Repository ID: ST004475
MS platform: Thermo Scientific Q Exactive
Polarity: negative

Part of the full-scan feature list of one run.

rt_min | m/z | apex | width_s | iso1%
5.16 | 195.077 | 6.8e4 | 6 | -
5.16 | 248.198 | 6.2e4 | 11 | -
5.16 | 564.233 | 5.9e4 | 12 | -
5.16 | 134.036 | 3.9e4 | 36 | -
5.16 | 134.895 | 3.8e4 | 18 | -
5.16 | 120.046 | 3.1e4 | 12 | -
5.17 | 211.073 | 3.7e5 | 33 | -
5.17 | 179.056 | 1.5e5 | 35 | -
5.17 | 75.000 | 1.2e5 | 31 | -
5.17 | 131.045 | 9.8e4 | 31 | -
5.17 | 115.004 | 7.2e4 | 9 | -
5.17 | 219.037 | 6.6e4 | 11 | -
5.17 | 123.947 | 6.4e4 | 4 | -
5.17 | 169.051 | 6.0e4 | 23 | -
5.17 | 144.012 | 4.1e4 | 16 | -
5.17 | 199.009 | 4.0e4 | 3 | -
5.17 | 218.103 | 3.9e4 | 15 | -
5.17 | 307.140 | 3.8e4 | 18 | -
5.17 | 378.909 | 3.8e4 | 11 | -
5.17 | 120.987 | 3.7e4 | 38 | -
5.17 | 83.050 | 3.4e4 | 3 | -
5.17 | 215.129 | 3.2e4 | 25 | -
5.17 | 197.040 | 3.2e4 | 23 | -
5.18 | 184.996 | 1.1e5 | 11 | -
5.18 | 100.031 | 1.1e5 | 30 | -
5.18 | 105.019 | 9.4e4 | 15 | -
5.18 | 123.858 | 8.0e4 | 16 | -
5.18 | 83.001 | 7.3e4 | 25 | -
5.18 | 247.947 | 6.6e4 | 22 | -
5.18 | 77.015 | 5.3e4 | 40 | -
5.18 | 86.025 | 4.1e4 | 9 | -
5.18 | 244.975 | 4.0e4 | 29 | -
5.18 | 130.040 | 3.5e4 | 18 | -
5.18 | 104.035 | 3.4e4 | 29 | -
5.19 | 140.963 | 3.3e5 | 3 | -
5.19 | 220.049 | 2.6e5 | 11 | -
5.19 | 118.970 | 1.9e5 | 10 | -
5.19 | 381.150 | 1.2e5 | 11 | -
5.19 | 377.130 | 1.1e5 | 28 | -
5.19 | 246.101 | 9.5e4 | 31 | -
5.19 | 215.033 | 8.2e4 | 11 | -
5.19 | 212.835 | 6.9e4 | 24 | -
5.19 | 100.023 | 5.9e4 | 9 | -
5.19 | 331.097 | 5.4e4 | 33 | -
5.19 | 195.811 | 4.3e4 | 9 | -
5.19 | 162.839 | 4.2e4 | 8 | -
5.19 | 146.054 | 3.3e4 | 32 | -
5.19 | 361.187 | 3.3e4 | 17 | -
5.20 | 88.004 | 1.5e5 | 25 | -
5.20 | 242.052 | 9.4e4 | 37 | -
5.20 | 130.051 | 7.6e4 | 26 | -
5.20 | 223.057 | 7.3e4 | 9 | -
5.20 | 156.027 | 6.6e4 | 34 | -
5.20 | 197.808 | 5.9e4 | 9 | -
5.20 | 221.158 | 5.7e4 | 10 | -
5.20 | 160.842 | 4.8e4 | 8 | -
5.20 | 132.013 | 4.0e4 | 14 | -
5.20 | 160.061 | 3.4e4 | 21 | -
5.21 | 90.019 | 3.6e5 | 35 | -
5.21 | 247.068 | 3.0e5 | 37 | -
5.21 | 215.092 | 2.0e5 | 85 | -
5.21 | 183.060 | 1.3e5 | 30 | -
5.21 | 116.035 | 1.2e5 | 28 | -
5.21 | 175.061 | 1.1e5 | 35 | -
5.21 | 221.800 | 1.0e5 | 24 | -
5.21 | 192.958 | 6.7e4 | 11 | -
5.21 | 118.023 | 5.8e4 | 24 | -
5.21 | 120.038 | 5.7e4 | 38 | -
5.21 | 288.054 | 5.3e4 | 27 | -
5.21 | 183.069 | 5.0e4 | 19 | -
5.21 | 267.999 | 4.8e4 | 17 | -
5.21 | 225.027 | 4.3e4 | 36 | -
5.21 | 76.039 | 3.9e4 | 24 | -
5.21 | 234.048 | 3.6e4 | 7 | -
5.21 | 381.009 | 3.4e4 | 2 | -
5.21 | 156.067 | 3.4e4 | 32 | -
5.22 | 184.996 | 1.0e5 | 4 | -
5.22 | 185.158 | 8.4e4 | 4 | -
5.22 | 83.001 | 6.9e4 | 4 | -
5.22 | 409.103 | 5.9e4 | 21 | -
5.22 | 166.062 | 5.5e4 | 31 | -
5.22 | 214.833 | 5.5e4 | 24 | -
5.22 | 225.796 | 5.3e4 | 24 | -
5.22 | 98.967 | 4.7e4 | 24 | -
5.22 | 122.045 | 4.1e4 | 31 | -
5.22 | 124.899 | 3.6e4 | 22 | -
5.22 | 108.030 | 3.4e4 | 21 | -
5.22 | 199.805 | 3.4e4 | 5 | -
5.22 | 158.910 | 3.4e4 | 18 | -
5.23 | 349.082 | 4.0e4 | 37 | -
5.23 | 76.012 | 3.7e4 | 41 | -
5.23 | 144.030 | 3.5e4 | 19 | -
5.24 | 124.905 | 1.7e5 | 21 | -
5.24 | 84.022 | 4.4e4 | 27 | -
5.24 | 303.233 | 3.3e4 | 66 | -
5.24 | 139.040 | 3.1e4 | 11 | -
5.25 | 96.970 | 1.8e5 | 24 | -
5.26 | 155.108 | 3.2e4 | 33 | -
5.27 | 83.049 | 7.2e4 | 19 | -
5.27 | 133.014 | 6.6e4 | 25 | -
5.27 | 387.026 | 4.7e4 | 33 | -
5.27 | 165.019 | 3.3e4 | 18 | -
5.28 | 116.935 | 1.6e5 | 30 | -
5.28 | 121.033 | 4.2e4 | 6 | -
5.28 | 125.018 | 4.0e4 | 19 | -
5.29 | 182.922 | 1.7e5 | 13 | -
5.29 | 218.006 | 1.6e5 | 29 | -
5.29 | 72.993 | 6.6e4 | 27 | -
5.29 | 158.082 | 6.2e4 | 27 | -
5.29 | 314.946 | 4.8e4 | 28 | -
5.31 | 157.871 | 1.3e5 | 40 | -
5.33 | 299.006 | 1.3e5 | 25 | -
5.34 | 147.030 | 1.0e5 | 26 | -
5.34 | 141.036 | 3.6e4 | 12 | -
5.35 | 185.082 | 1.9e5 | 21 | -
5.36 | 224.803 | 1.3e5 | 30 | -
5.37 | 102.056 | 6.6e4 | 25 | -
5.37 | 121.073 | 3.6e4 | 13 | -
5.38 | 131.035 | 2.2e5 | 25 | -
5.38 | 159.869 | 9.5e4 | 39 | -
5.38 | 245.103 | 8.7e4 | 14 | -
5.38 | 133.051 | 7.7e4 | 32 | -
5.38 | 217.108 | 7.2e4 | 18 | -
5.39 | 127.997 | 9.1e4 | 30 | -
5.39 | 86.025 | 4.0e4 | 20 | -
5.40 | 134.816 | 4.0e4 | 5 | -
5.40 | 120.987 | 3.6e4 | 12 | -
5.41 | 135.045 | 1.9e5 | 149 | -
5.41 | 137.905 | 5.1e4 | 22 | -
5.41 | 256.996 | 4.3e4 | 13 | -
5.41 | 162.960 | 4.2e4 | 13 | -
5.41 | 123.989 | 3.8e4 | 13 | -
5.42 | 140.963 | 2.8e5 | 2 | -
5.42 | 148.906 | 1.5e5 | 4 | -
5.42 | 163.908 | 5.5e4 | 22 | -
5.42 | 134.916 | 4.1e4 | 11 | -
5.42 | 248.973 | 3.8e4 | 18 | -
5.43 | 92.975 | 2.7e5 | 87 | -
5.43 | 234.976 | 2.5e5 | 33 | -
5.43 | 246.981 | 1.7e5 | 14 | -
5.43 | 188.056 | 1.5e5 | 25 | -
5.43 | 94.972 | 9.3e4 | 74 | -
5.43 | 328.984 | 7.5e4 | 15 | -
5.43 | 270.942 | 5.0e4 | 10 | -
5.43 | 345.016 | 5.0e4 | 27 | -
5.43 | 224.023 | 4.5e4 | 28 | -
5.43 | 139.020 | 4.2e4 | 34 | -
5.43 | 381.009 | 4.0e4 | 14 | -
5.43 | 228.932 | 3.8e4 | 10 | -
5.44 | 157.872 | 2.3e5 | 62 | -
5.44 | 127.001 | 1.9e5 | 98 | -
5.44 | 203.023 | 1.7e5 | 28 | -
5.44 | 236.971 | 9.3e4 | 29 | -
5.44 | 128.045 | 6.9e4 | 20 | -
5.44 | 232.975 | 6.5e4 | 60 | -
5.44 | 283.029 | 6.4e4 | 25 | -
5.44 | 215.838 | 5.3e4 | 17 | -
5.44 | 178.815 | 3.3e4 | 15 | -
5.44 | 132.982 | 3.2e4 | 13 | -
5.45 | 141.070 | 9.9e4 | 7 | -
5.45 | 226.801 | 6.4e4 | 26 | -
5.45 | 119.947 | 3.4e4 | 22 | -
5.45 | 154.943 | 3.3e4 | 4 | -
5.46 | 99.926 | 2.9e5 | 11 | -
5.46 | 181.009 | 1.1e5 | 11 | -
5.46 | 183.898 | 3.5e4 | 15 | -
5.46 | 198.954 | 3.3e4 | 7 | -
5.46 | 176.817 | 3.2e4 | 10 | -
5.46 | 226.103 | 3.1e4 | 16 | -
5.47 | 143.915 | 2.3e5 | 10 | -
5.47 | 174.992 | 2.3e5 | 22 | -
5.47 | 143.991 | 2.3e5 | 15 | -
5.47 | 204.970 | 1.3e5 | 14 | -
5.47 | 305.023 | 1.2e5 | 52 | -
5.47 | 263.012 | 8.2e4 | 14 | -
5.47 | 286.974 | 7.5e4 | 13 | -
5.47 | 123.858 | 5.9e4 | 5 | -
5.47 | 158.910 | 3.5e4 | 11 | -
5.47 | 83.050 | 3.2e4 | 5 | -
5.47 | 247.843 | 3.1e4 | 15 | -
5.48 | 172.958 | 7.1e4 | 14 | -
5.48 | 145.014 | 6.7e4 | 25 | -
5.48 | 123.947 | 6.6e4 | 8 | -
5.48 | 125.945 | 4.8e4 | 7 | -
5.48 | 101.981 | 3.7e4 | 10 | -
5.48 | 132.917 | 3.6e4 | 4 | -
5.49 | 142.996 | 4.6e4 | 11 | -
5.49 | 96.960 | 3.6e4 | 24 | -
5.50 | 182.921 | 2.1e5 | 11 | -
5.50 | 135.030 | 1.8e5 | 15 | -
5.50 | 262.955 | 7.7e4 | 3 | -
5.50 | 100.004 | 6.3e4 | 44 | -
5.50 | 154.947 | 3.7e4 | 16 | -
5.50 | 253.086 | 3.4e4 | 8 | -
5.51 | 202.026 | 1.4e5 | 29 | -
5.51 | 251.071 | 1.1e5 | 27 | -
5.51 | 165.040 | 9.2e4 | 8 | -
5.51 | 144.067 | 9.1e4 | 15 | -
5.51 | 128.045 | 7.9e4 | 6 | -
5.51 | 220.996 | 6.2e4 | 28 | -
